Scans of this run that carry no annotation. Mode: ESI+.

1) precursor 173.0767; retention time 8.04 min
|m/z|Intensity|
|:---|:---|
|87.041|4|
|94.860|3|
|102.949|5|
|118.087|6|
|131.083|4|
|131.949|14|
|132.003|5|
|132.043|5|
|137.952|5|
|149.936|5|
|151.938|5|
|156.938|5|
|163.970|6|
|167.967|13|
|173.078|100|

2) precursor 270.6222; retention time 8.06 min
|m/z|Intensity|
|:---|:---|
|97.987|30|
|116.985|25|
|118.912|19|
|123.121|36|
|128.986|36|
|131.112|30|
|136.914|56|
|136.932|100|
|149.115|43|
|159.010|48|
|167.034|48|
|176.960|43|
|179.032|43|
|190.962|41|
|192.952|33|
|198.929|44|
|211.098|25|
|218.897|27|
|226.139|41|
|230.998|54|
|246.099|43|
|262.113|60|
|267.138|44|

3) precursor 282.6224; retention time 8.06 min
|m/z|Intensity|
|:---|:---|
|97.064|32|
|111.043|29|
|118.920|100|
|136.930|92|
|152.896|28|
|154.932|24|
|162.945|39|
|173.062|20|
|191.868|25|
|210.969|49|
|221.011|27|
|223.976|20|
|227.860|26|
|229.987|27|
|233.941|40|
|237.994|25|
|238.030|25|
|239.962|32|
|243.138|41|
|249.006|27|
|255.090|39|
|257.948|21|
|259.895|26|
|262.054|21|
|263.840|36|
|268.098|24|
|271.104|31|
|281.066|36|

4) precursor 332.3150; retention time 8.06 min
|m/z|Intensity|
|:---|:---|
|136.926|2|
|141.076|5|
|168.053|2|
|171.098|2|
|183.068|2|
|191.887|2|
|203.105|2|
|208.205|2|
|228.977|2|
|238.966|3|
|239.012|3|
|240.007|3|
|249.027|3|
|260.940|2|
|267.050|2|
|272.881|2|
|284.293|19|
|285.302|3|
|292.115|4|
|295.935|3|
|296.250|2|
|304.938|3|
|311.184|2|
|314.300|2|
|318.095|2|
|326.121|2|
|330.188|2|
|332.318|100|

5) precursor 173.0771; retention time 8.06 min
|m/z|Intensity|
|:---|:---|
|116.988|5|
|121.971|12|
|125.966|7|
|131.927|17|
|134.960|9|
|149.963|6|
|150.013|14|
|150.904|6|
|150.961|7|
|154.968|7|
|160.993|8|
|173.078|100|

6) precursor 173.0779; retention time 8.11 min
|m/z|Intensity|
|:---|:---|
|125.961|11|
|130.057|7|
|131.930|19|
|132.960|11|
|134.962|11|
|140.028|12|
|143.964|6|
|144.925|12|
|149.944|22|
|149.962|16|
|150.021|14|
|153.960|13|
|154.968|6|
|163.975|8|
|173.077|100|

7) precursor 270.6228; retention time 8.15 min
|m/z|Intensity|
|:---|:---|
|97.964|15|
|118.919|88|
|120.920|18|
|130.978|15|
|136.929|100|
|137.094|15|
|154.942|34|
|159.046|19|
|165.019|13|
|167.039|16|
|172.952|13|
|173.056|13|
|185.083|16|
|186.877|14|
|192.957|21|
|197.109|26|
|198.975|17|
|207.978|16|
|210.961|25|
|225.114|15|
|228.977|16|
|234.126|14|
|235.201|14|
|237.040|13|
|240.090|16|
|246.944|14|
|251.173|21|
|255.078|23|

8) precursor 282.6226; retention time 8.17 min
|m/z|Intensity|
|:---|:---|
|83.076|32|
|99.044|38|
|117.066|28|
|133.966|32|
|135.000|29|
|141.979|32|
|154.941|79|
|161.949|25|
|162.943|39|
|168.997|32|
|172.948|53|
|175.130|37|
|187.007|41|
|187.909|34|
|192.953|29|
|194.053|36|
|204.055|32|
|209.084|34|
|210.056|39|
|210.967|100|
|216.917|28|
|228.974|43|
|230.011|26|
|232.915|33|
|234.048|28|
|237.114|33|
|243.134|28|
|265.055|30|

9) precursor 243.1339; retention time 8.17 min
|m/z|Intensity|
|:---|:---|
|98.970|7|
|116.917|7|
|117.980|10|
|140.984|13|
|158.991|10|
|162.036|9|
|195.973|9|
|200.973|13|
|201.018|9|
|226.136|10|
|238.878|11|
|240.937|7|
|243.131|100|

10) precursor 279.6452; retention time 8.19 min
|m/z|Intensity|
|:---|:---|
|104.103|34|
|119.015|47|
|136.931|100|
|154.942|43|
|156.890|31|
|158.032|53|
|159.008|36|
|173.909|51|
|180.998|37|
|184.070|50|
|187.009|33|
|192.969|37|
|198.966|29|
|200.865|59|
|203.168|51|
|207.076|57|
|209.051|30|
|210.917|39|
|220.051|47|
|228.982|43|
|236.946|44|
|236.984|43|
|237.995|39|
|238.943|34|
|242.065|34|
|254.996|33|
|261.237|29|
|270.038|34|

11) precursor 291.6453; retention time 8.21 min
|m/z|Intensity|
|:---|:---|
|104.106|100|
|115.961|24|
|118.083|32|
|118.921|41|
|158.032|45|
|159.007|44|
|162.947|37|
|170.863|32|
|178.949|22|
|191.025|29|
|198.958|29|
|200.912|38|
|203.883|24|
|209.069|17|
|209.918|31|
|210.963|32|
|225.903|22|
|236.903|22|
|248.938|63|
|249.933|41|
|252.096|37|
|257.139|44|
|267.039|24|
|269.759|38|
|270.931|22|

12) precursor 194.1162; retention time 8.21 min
|m/z|Intensity|
|:---|:---|
|80.946|8|
|98.975|10|
|99.980|8|
|131.003|13|
|134.989|12|
|135.040|40|
|139.108|19|
|142.076|7|
|152.974|5|
|153.971|14|
|156.888|10|
|169.947|11|
|170.982|12|
|171.984|12|
|194.120|100|

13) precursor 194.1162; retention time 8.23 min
|m/z|Intensity|
|:---|:---|
|89.064|9|
|107.082|8|
|112.090|6|
|133.086|8|
|133.964|5|
|135.008|8|
|135.044|13|
|136.045|5|
|151.950|10|
|152.932|6|
|158.046|6|
|169.948|6|
|169.980|8|
|178.978|7|
|181.043|6|
|181.065|6|
|194.113|100|

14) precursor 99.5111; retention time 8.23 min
|m/z|Intensity|
|:---|:---|
|78.997|33|
|83.960|55|
|83.998|36|
|87.003|53|
|96.008|100|
|97.007|68|
|97.027|77|

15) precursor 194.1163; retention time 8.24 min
|m/z|Intensity|
|:---|:---|
|85.967|4|
|135.040|16|
|136.044|6|
|154.967|5|
|159.003|7|
|169.988|7|
|172.967|10|
|177.111|7|
|187.946|5|
|189.039|6|
|194.115|100|

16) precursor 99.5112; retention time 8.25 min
|m/z|Intensity|
|:---|:---|
|78.997|37|
|83.995|100|
|87.004|35|
|88.002|60|
|96.010|47|
|98.006|46|

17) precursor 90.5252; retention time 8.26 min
|m/z|Intensity|
|:---|:---|
|77.999|22|
|78.997|19|
|87.002|100|
|88.003|75|
|89.002|20|

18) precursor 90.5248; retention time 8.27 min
|m/z|Intensity|
|:---|:---|
|77.998|24|
|78.997|11|
|79.016|28|
|79.936|5|
|82.996|11|
|84.997|13|
|87.003|100|
|87.902|12|
|88.002|38|
|88.020|41|

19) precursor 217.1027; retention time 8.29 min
|m/z|Intensity|
|:---|:---|
|115.964|14|
|116.106|9|
|133.926|19|
|143.953|8|
|152.974|8|
|153.937|6|
|157.003|10|
|157.060|7|
|174.972|9|
|176.020|9|
|176.953|4|
|176.975|7|
|192.971|22|
|194.986|8|
|217.104|100|

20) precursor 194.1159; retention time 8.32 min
|m/z|Intensity|
|:---|:---|
|89.056|10|
|107.045|5|
|120.084|11|
|135.044|46|
|149.068|10|
|151.122|6|
|152.934|5|
|171.989|8|
|174.990|7|
|194.115|100|

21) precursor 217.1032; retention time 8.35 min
|m/z|Intensity|
|:---|:---|
|78.063|6|
|114.952|8|
|133.931|17|
|135.922|7|
|141.071|6|
|151.936|8|
|157.016|5|
|170.013|3|
|171.986|6|
|174.956|26|
|176.949|12|
|176.977|7|
|177.059|7|
|177.979|4|
|182.147|3|
|194.999|6|
|217.103|100|

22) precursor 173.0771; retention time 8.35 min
|m/z|Intensity|
|:---|:---|
|97.992|12|
|98.976|10|
|99.080|9|
|102.053|20|
|115.958|11|
|119.945|8|
|131.883|11|
|131.926|29|
|131.958|7|
|133.929|12|
|149.927|10|
|151.942|10|
|155.140|12|
|155.977|13|
|167.957|12|
|173.077|100|

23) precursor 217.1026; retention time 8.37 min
|m/z|Intensity|
|:---|:---|
|83.019|5|
|96.087|6|
|98.976|5|
|133.911|4|
|133.929|6|
|148.008|5|
|151.935|9|
|158.993|5|
|161.117|6|
|171.006|4|
|176.921|4|
|176.969|10|
|183.007|9|
|192.968|6|
|195.882|5|
|210.983|11|
|217.104|100|

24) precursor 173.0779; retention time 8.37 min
|m/z|Intensity|
|:---|:---|
|78.949|8|
|84.090|7|
|91.902|7|
|108.962|9|
|130.053|12|
|130.931|4|
|131.924|17|
|132.885|8|
|132.964|7|
|137.959|8|
|144.980|7|
|148.018|6|
|150.022|14|
|150.981|9|
|151.933|5|
|154.967|5|
|157.103|13|
|167.927|8|
|167.946|6|
|167.969|6|
|173.075|100|

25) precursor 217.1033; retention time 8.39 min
|m/z|Intensity|
|:---|:---|
|82.944|8|
|101.057|8|
|117.067|8|
|132.958|6|
|133.074|9|
|133.930|37|
|135.922|17|
|151.934|9|
|152.958|8|
|174.957|17|
|175.953|9|
|176.009|8|
|176.033|16|
|176.947|6|
|176.970|10|
|178.935|7|
|185.994|4|
|192.980|5|
|193.992|4|
|194.030|4|
|201.867|8|
|214.095|11|
|217.103|100|

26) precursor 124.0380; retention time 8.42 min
|m/z|Intensity|
|:---|:---|
|78.034|2|
|84.960|2|
|100.032|2|
|106.011|2|
|113.962|8|
|121.971|1|
|124.038|100|

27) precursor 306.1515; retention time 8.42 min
|m/z|Intensity|
|:---|:---|
|96.938|41|
|111.113|24|
|113.059|32|
|115.034|29|
|136.927|30|
|151.010|27|
|153.005|37|
|158.035|30|
|167.044|56|
|184.068|66|
|185.068|28|
|190.938|37|
|198.968|33|
|210.995|28|
|212.236|38|
|235.016|28|
|268.151|35|
|268.845|28|
|271.952|39|
|276.208|33|
|277.152|100|
|278.829|29|
|279.154|28|
|286.171|27|
|304.094|40|
|304.157|32|
|304.281|26|
|304.304|27|

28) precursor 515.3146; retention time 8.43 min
|m/z|Intensity|
|:---|:---|
|86.096|14|
|104.105|62|
|136.931|3|
|146.981|16|
|162.944|7|
|184.073|4|
|242.915|4|
|254.997|3|
|260.925|4|
|313.269|10|
|314.276|5|
|359.171|4|
|411.015|3|
|449.180|5|
|459.246|100|
|460.252|17|
|462.682|3|
|475.208|3|
|478.254|5|
|478.328|11|
|485.782|4|
|486.275|3|
|515.311|73|

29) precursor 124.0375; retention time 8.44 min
|m/z|Intensity|
|:---|:---|
|78.035|2|
|80.045|5|
|81.067|4|
|90.934|2|
|96.893|4|
|99.949|3|
|113.963|15|
|115.962|8|
|116.971|3|
|118.031|3|
|124.038|100|

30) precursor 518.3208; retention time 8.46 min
|m/z|Intensity|
|:---|:---|
|104.105|33|
|146.979|6|
|153.954|5|
|158.044|5|
|159.058|6|
|184.070|16|
|186.024|5|
|190.041|5|
|192.959|5|
|197.079|8|
|239.010|5|
|277.964|5|
|285.133|5|
|293.729|5|
|296.869|5|
|313.273|9|
|410.032|6|
|446.835|5|
|459.250|31|
|460.251|14|
|469.235|5|
|478.330|6|
|501.760|5|
|515.317|11|
|515.810|12|
|516.157|6|
|516.301|9|
|518.326|100|

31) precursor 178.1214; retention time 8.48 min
|m/z|Intensity|
|:---|:---|
|91.053|8|
|101.094|8|
|118.920|6|
|119.046|12|
|119.956|5|
|135.928|14|
|146.970|6|
|153.935|8|
|159.010|9|
|165.035|11|
|178.120|100|

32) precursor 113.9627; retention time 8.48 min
|m/z|Intensity|
|:---|:---|
|80.993|17|
|90.002|16|
|90.946|14|
|99.004|20|
|100.005|17|
|103.008|6|
|103.949|11|
|113.962|100|

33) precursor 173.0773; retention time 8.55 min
|m/z|Intensity|
|:---|:---|
|117.065|12|
|118.943|11|
|126.962|8|
|131.064|13|
|131.930|8|
|132.949|6|
|133.930|30|
|137.962|14|
|149.028|9|
|149.959|13|
|150.017|8|
|154.954|11|
|155.973|41|
|157.146|5|
|173.077|100|

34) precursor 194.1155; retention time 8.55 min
|m/z|Intensity|
|:---|:---|
|99.983|7|
|110.974|7|
|125.070|13|
|135.039|20|
|136.085|8|
|136.866|12|
|137.960|7|
|152.932|11|
|152.951|9|
|162.039|6|
|163.991|6|
|167.017|9|
|170.943|10|
|172.975|10|
|173.014|6|
|179.983|9|
|184.944|12|
|194.116|100|

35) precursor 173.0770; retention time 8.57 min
|m/z|Intensity|
|:---|:---|
|89.904|8|
|90.904|5|
|109.974|10|
|125.962|5|
|127.961|6|
|130.057|8|
|131.919|12|
|132.961|6|
|137.959|5|
|139.988|5|
|140.972|5|
|145.016|3|
|148.019|7|
|155.973|5|
|156.976|6|
|158.949|7|
|162.086|5|
|173.076|100|

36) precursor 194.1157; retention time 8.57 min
|m/z|Intensity|
|:---|:---|
|89.057|5|
|113.941|4|
|123.115|6|
|133.931|5|
|134.977|5|
|135.046|21|
|150.053|7|
|152.941|8|
|154.141|4|
|155.079|6|
|170.947|5|
|177.039|5|
|178.984|5|
|181.983|7|
|190.923|8|
|191.796|6|
|191.946|6|
|192.137|6|
|194.117|100|

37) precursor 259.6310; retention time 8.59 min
|m/z|Intensity|
|:---|:---|
|85.100|9|
|118.918|22|
|136.929|100|
|143.103|11|
|150.976|18|
|154.942|26|
|158.019|14|
|159.067|12|
|172.950|16|
|186.102|31|
|194.931|18|
|199.036|14|
|210.966|58|
|234.919|14|
|236.005|13|
|241.093|9|
|252.290|11|

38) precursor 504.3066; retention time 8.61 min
|m/z|Intensity|
|:---|:---|
|76.933|6|
|120.971|8|
|145.998|6|
|175.151|8|
|177.108|6|
|187.154|7|
|216.996|6|
|238.072|7|
|241.097|8|
|265.249|6|
|292.261|7|
|329.090|7|
|339.289|21|
|340.296|10|
|363.293|21|
|364.312|8|
|386.430|7|
|424.210|7|
|443.899|8|
|445.279|17|
|446.301|7|
|459.248|34|
|460.244|11|
|462.241|6|
|470.064|6|
|479.256|7|
|502.292|100|
|504.304|52|

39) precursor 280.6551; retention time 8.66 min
|m/z|Intensity|
|:---|:---|
|83.022|54|
|86.099|73|
|87.101|66|
|137.918|52|
|153.089|46|
|154.939|52|
|156.886|84|
|156.948|66|
|157.885|61|
|157.963|64|
|162.946|100|
|165.160|46|
|167.037|91|
|172.951|70|
|184.072|91|
|192.958|86|
|198.899|62|
|212.861|66|
|220.952|59|
|228.941|48|
|233.934|46|
|236.104|48|
|239.234|62|
|240.095|86|
|246.985|45|
|255.941|46|
|279.123|46|
|279.143|50|

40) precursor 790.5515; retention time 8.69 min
|m/z|Intensity|
|:---|:---|
|130.984|4|
|139.031|4|
|162.943|5|
|184.072|61|
|201.177|5|
|247.239|7|
|265.248|5|
|268.264|4|
|339.289|7|
|341.297|7|
|603.527|13|
|604.549|7|
|605.550|100|
|606.555|57|
|607.558|10|
|637.920|4|
|649.515|48|
|650.518|16|
|651.708|4|
|652.561|4|
|743.543|4|
|786.609|17|
|787.520|4|
|787.600|9|
|787.683|5|
|788.540|19|
|788.674|5|
|790.543|57|

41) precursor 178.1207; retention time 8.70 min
|m/z|Intensity|
|:---|:---|
|84.062|7|
|116.988|8|
|119.053|6|
|128.937|5|
|135.926|14|
|136.929|9|
|137.921|5|
|153.936|12|
|155.969|15|
|158.994|6|
|162.081|6|
|168.054|7|
|168.915|7|
|178.119|100|

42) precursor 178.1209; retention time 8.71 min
|m/z|Intensity|
|:---|:---|
|91.053|12|
|114.922|17|
|119.047|32|
|135.929|17|
|137.925|9|
|140.999|27|
|150.102|9|
|153.935|5|
|154.940|7|
|178.121|100|

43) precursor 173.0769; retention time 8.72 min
|m/z|Intensity|
|:---|:---|
|90.904|17|
|109.063|10|
|112.062|10|
|114.947|13|
|130.034|10|
|131.910|20|
|131.931|23|
|137.965|18|
|142.951|13|
|145.130|8|
|149.005|5|
|150.963|9|
|151.933|11|
|162.004|10|
|167.949|10|
|173.075|100|

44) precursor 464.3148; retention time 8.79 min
|m/z|Intensity|
|:---|:---|
|88.039|4|
|149.854|5|
|155.015|7|
|169.198|5|
|189.161|5|
|210.180|4|
|225.892|4|
|231.861|5|
|235.985|4|
|267.272|5|
|292.302|23|
|293.301|20|
|298.978|7|
|310.251|4|
|310.307|21|
|315.945|6|
|390.274|16|
|412.768|5|
|413.085|7|
|417.662|6|
|421.276|4|
|422.835|6|
|429.964|6|
|437.923|4|
|443.813|4|
|446.312|5|
|447.313|7|
|464.308|100|

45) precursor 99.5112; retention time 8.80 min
|m/z|Intensity|
|:---|:---|
|77.993|53|
|78.998|93|
|83.994|31|
|87.004|100|
|88.003|39|
|92.944|78|
|96.009|46|
|97.008|76|

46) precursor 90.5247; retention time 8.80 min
|m/z|Intensity|
|:---|:---|
|77.998|43|
|78.998|25|
|79.018|33|
|83.997|15|
|87.002|100|
|88.004|53|
|88.023|15|
|88.999|20|

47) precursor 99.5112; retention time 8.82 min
|m/z|Intensity|
|:---|:---|
|77.997|30|
|78.995|29|
|80.993|33|
|82.997|24|
|87.001|53|
|88.002|100|
|97.007|75|
|98.000|25|

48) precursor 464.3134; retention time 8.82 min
|m/z|Intensity|
|:---|:---|
|111.115|10|
|163.959|10|
|175.033|11|
|195.944|10|
|203.096|17|
|214.071|10|
|244.057|12|
|271.896|12|
|274.848|14|
|292.299|65|
|310.318|31|
|311.192|18|
|322.402|14|
|343.063|10|
|380.036|22|
|390.275|27|
|401.195|14|
|401.249|11|
|411.216|13|
|419.169|12|
|420.818|19|
|436.721|11|
|437.069|16|
|440.149|20|
|442.740|16|
|444.210|14|
|444.781|13|
|464.317|100|

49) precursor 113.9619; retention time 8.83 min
|m/z|Intensity|
|:---|:---|
|89.947|29|
|102.008|22|
|102.954|24|
|111.011|39|
|113.962|100|

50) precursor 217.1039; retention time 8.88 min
|m/z|Intensity|
|:---|:---|
|82.945|6|
|98.976|14|
|133.930|23|
|133.961|9|
|134.887|11|
|135.924|17|
|142.958|16|
|151.040|9|
|151.940|18|
|153.937|9|
|154.043|9|
|159.006|17|
|169.948|6|
|176.960|8|
|193.097|7|
|193.997|11|
|194.117|10|
|212.995|6|
|217.102|100|

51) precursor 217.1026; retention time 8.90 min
|m/z|Intensity|
|:---|:---|
|91.048|6|
|92.055|6|
|98.976|18|
|131.037|7|
|135.922|6|
|140.001|8|
|140.991|6|
|158.885|6|
|169.950|7|
|172.981|4|
|174.954|9|
|175.910|5|
|176.947|12|
|199.019|5|
|213.080|6|
|217.105|100|

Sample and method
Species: Mus musculus
Mass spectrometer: Bruker impact HD (Q-TOF)
Study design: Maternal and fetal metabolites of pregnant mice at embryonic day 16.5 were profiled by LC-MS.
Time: embryonic day 16.5
Project: Maternal and fetal metabolites GF/SPF E16.5 (mouse)
MassIVE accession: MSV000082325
